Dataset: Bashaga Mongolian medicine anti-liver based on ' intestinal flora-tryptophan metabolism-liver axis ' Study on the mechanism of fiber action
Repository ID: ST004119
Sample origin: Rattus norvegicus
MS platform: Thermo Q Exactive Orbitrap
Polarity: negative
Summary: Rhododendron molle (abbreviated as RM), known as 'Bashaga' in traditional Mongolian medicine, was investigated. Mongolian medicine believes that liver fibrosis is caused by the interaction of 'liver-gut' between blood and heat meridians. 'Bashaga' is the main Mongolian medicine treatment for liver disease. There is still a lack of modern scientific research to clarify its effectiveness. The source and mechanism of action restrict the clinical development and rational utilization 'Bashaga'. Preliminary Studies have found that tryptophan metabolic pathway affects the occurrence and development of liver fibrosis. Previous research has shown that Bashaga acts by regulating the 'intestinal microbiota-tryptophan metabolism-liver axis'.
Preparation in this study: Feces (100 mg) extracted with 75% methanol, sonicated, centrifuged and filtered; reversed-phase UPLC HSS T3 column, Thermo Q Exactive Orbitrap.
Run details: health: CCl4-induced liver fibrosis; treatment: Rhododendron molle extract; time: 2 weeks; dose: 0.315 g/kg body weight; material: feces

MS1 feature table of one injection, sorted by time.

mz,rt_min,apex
212.8839,7.42,1.6e5
197.8889,7.42,1.4e5
188.8938,7.42,1.3e5
153.8988,7.42,1.2e5
209.0448,7.42,8.7e4
166.8907,7.42,8.4e4
120.8975,7.42,7.7e4
423.2746,7.42,6.8e4
136.9086,7.42,6.5e4
825.6234,7.42,6.3e4
463.3062,7.42,6.1e4
208.9356,7.42,5.0e4
622.1918,7.42,4.6e4
155.8959,7.42,3.9e4
483.2714,7.42,3.8e4
149.9119,7.46,1.9e5
847.6075,7.46,1.7e5
364.2524,7.46,1.4e5
193.9098,7.46,1.3e5
509.2944,7.46,8.9e4
178.9149,7.46,6.7e4
511.3628,7.46,6.5e4
502.3241,7.46,5.3e4
191.1067,7.46,5.1e4
211.9459,7.46,3.2e4
158.9774,7.46,3.1e4
489.3218,7.49,6.0e5
441.3005,7.49,5.2e5
536.3219,7.49,2.5e5
293.2483,7.49,2.0e5
201.8012,7.49,2.0e5
239.9031,7.49,2.0e5
616.1574,7.49,1.9e5
367.2273,7.49,1.5e5
618.1534,7.49,1.5e5
601.2464,7.49,1.4e5
541.3149,7.49,1.4e5
361.2384,7.49,9.7e4
573.2517,7.49,9.7e4
321.2432,7.49,7.3e4
